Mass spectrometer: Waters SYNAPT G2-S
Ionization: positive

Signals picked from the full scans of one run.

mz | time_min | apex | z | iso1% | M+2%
238.107 | 2.80 | 1.5e3 | - | - | -
173.097 | 2.80 | 1.3e3 | - | - | -
218.081 | 2.80 | 9.6e2 | - | - | -
129.070 | 2.80 | 8.7e2 | - | - | -
153.068 | 2.88 | 4.5e2 | - | - | -
305.186 | 2.94 | 2.4e3 | - | - | -
429.118 | 2.94 | 2.1e3 | - | - | -
304.155 | 2.94 | 1.3e3 | - | - | -
233.079 | 3.00 | 2.2e3 | - | - | -
185.024 | 3.00 | 2.1e3 | - | - | -
111.081 | 3.00 | 2.0e3 | - | - | -
295.188 | 3.00 | 1.5e3 | - | - | -
319.132 | 3.00 | 1.3e3 | - | - | -
251.163 | 3.00 | 1.2e3 | - | - | -
281.137 | 3.00 | 1.1e3 | - | - | -
417.115 | 3.00 | 7.0e2 | - | - | -
273.078 | 3.00 | 6.4e2 | - | - | -
323.148 | 3.08 | 2.4e3 | - | - | -
261.073 | 3.08 | 1.9e3 | - | - | -
343.135 | 3.08 | 1.4e3 | - | - | -
203.180 | 3.08 | 1.2e3 | - | - | -
301.074 | 3.08 | 1.1e3 | - | - | -
178.086 | 3.08 | 9.6e2 | - | - | -
231.061 | 3.08 | 9.0e2 | - | - | -
299.091 | 3.08 | 6.7e2 | - | - | -
325.177 | 3.08 | 5.4e2 | - | - | -
311.183 | 3.14 | 2.0e3 | - | - | -
195.113 | 3.14 | 2.0e3 | - | - | -
467.153 | 3.14 | 1.8e3 | - | - | -
463.121 | 3.14 | 1.6e3 | - | - | -
288.125 | 3.14 | 8.7e2 | - | - | -
307.151 | 3.14 | 7.6e2 | - | - | -
411.164 | 3.21 | 1.6e3 | - | - | -
265.143 | 3.21 | 1.6e3 | - | - | -
481.218 | 3.21 | 1.3e3 | - | - | -
332.150 | 3.21 | 1.1e3 | - | - | -
361.124 | 3.21 | 9.0e2 | - | - | -
405.113 | 3.21 | 8.8e2 | - | - | -
219.174 | 3.21 | 6.9e2 | - | - | -
447.126 | 3.21 | 6.7e2 | - | - | -
429.177 | 3.21 | 5.8e2 | - | - | -
224.030 | 3.21 | 5.0e2 | - | - | -
140.069 | 3.27 | 2.2e3 | - | - | -
153.055 | 3.27 | 2.1e3 | - | - | -
313.111 | 3.27 | 1.6e3 | - | - | -
217.086 | 3.27 | 1.2e3 | - | - | -
465.172 | 3.27 | 8.9e2 | - | - | -
187.113 | 3.27 | 8.6e2 | - | - | -
196.097 | 3.27 | 7.9e2 | - | - | -
353.121 | 3.27 | 7.2e2 | - | - | -
243.120 | 3.27 | 7.1e2 | - | - | -
443.132 | 3.27 | 5.9e2 | - | - | -
146.060 | 3.35 | 2.1e3 | - | - | -
195.066 | 3.35 | 1.5e3 | - | - | -
374.253 | 3.35 | 1.5e3 | - | - | -
273.166 | 3.35 | 1.4e3 | - | - | -
243.064 | 3.35 | 1.4e3 | - | - | -
279.121 | 3.35 | 7.7e2 | - | - | -
223.092 | 3.35 | 7.4e2 | - | - | -
280.118 | 3.35 | 7.4e2 | - | - | -
297.168 | 3.35 | 6.5e2 | - | - | -
277.104 | 3.41 | 1.2e3 | - | - | -
275.127 | 3.41 | 7.8e2 | - | - | -
221.155 | 3.41 | 5.0e2 | - | - | -
285.131 | 3.41 | 4.9e2 | - | - | -
151.040 | 3.47 | 2.1e3 | - | - | -
401.117 | 3.47 | 1.9e3 | - | - | -
203.071 | 3.47 | 1.8e3 | - | - | -
371.166 | 3.47 | 1.6e3 | - | - | -
229.141 | 3.47 | 1.3e3 | - | - | -
424.166 | 3.47 | 9.2e2 | - | - | -
225.124 | 3.47 | 8.9e2 | - | - | -
277.142 | 3.47 | 8.5e2 | - | - | -
697.904 | 3.47 | 8.3e2 | - | - | -
195.138 | 3.47 | 4.9e2 | - | - | -
253.180 | 3.55 | 2.4e3 | - | - | -
330.137 | 3.55 | 2.2e3 | - | - | -
309.130 | 3.55 | 2.0e3 | - | - | -
429.185 | 3.55 | 1.9e3 | - | - | -
177.164 | 3.55 | 1.7e3 | - | - | -
448.254 | 3.55 | 1.1e3 | - | - | -
125.097 | 3.55 | 1.0e3 | - | - | -
424.130 | 3.55 | 4.6e2 | - | - | -
257.081 | 3.61 | 2.4e3 | - | - | -
231.064 | 3.61 | 1.2e3 | - | - | -
271.096 | 3.61 | 5.3e2 | - | - | -
267.158 | 3.69 | 1.6e3 | - | - | -
261.111 | 3.69 | 1.4e3 | - | - | -
341.117 | 3.69 | 7.1e2 | - | - | -
305.136 | 3.74 | 2.5e3 | - | - | -
330.228 | 3.74 | 2.5e3 | - | - | -
471.219 | 3.74 | 2.1e3 | - | - | -
137.097 | 3.74 | 1.9e3 | - | - | -
401.143 | 3.74 | 9.1e2 | - | - | -
389.119 | 3.74 | 5.5e2 | - | - | -
193.050 | 3.74 | 5.2e2 | - | - | -
237.934 | 3.74 | 4.1e2 | - | - | -
223.135 | 3.74 | 3.9e2 | - | - | -
173.079 | 3.82 | 1.4e3 | - | - | -
477.136 | 3.82 | 1.2e3 | - | - | -
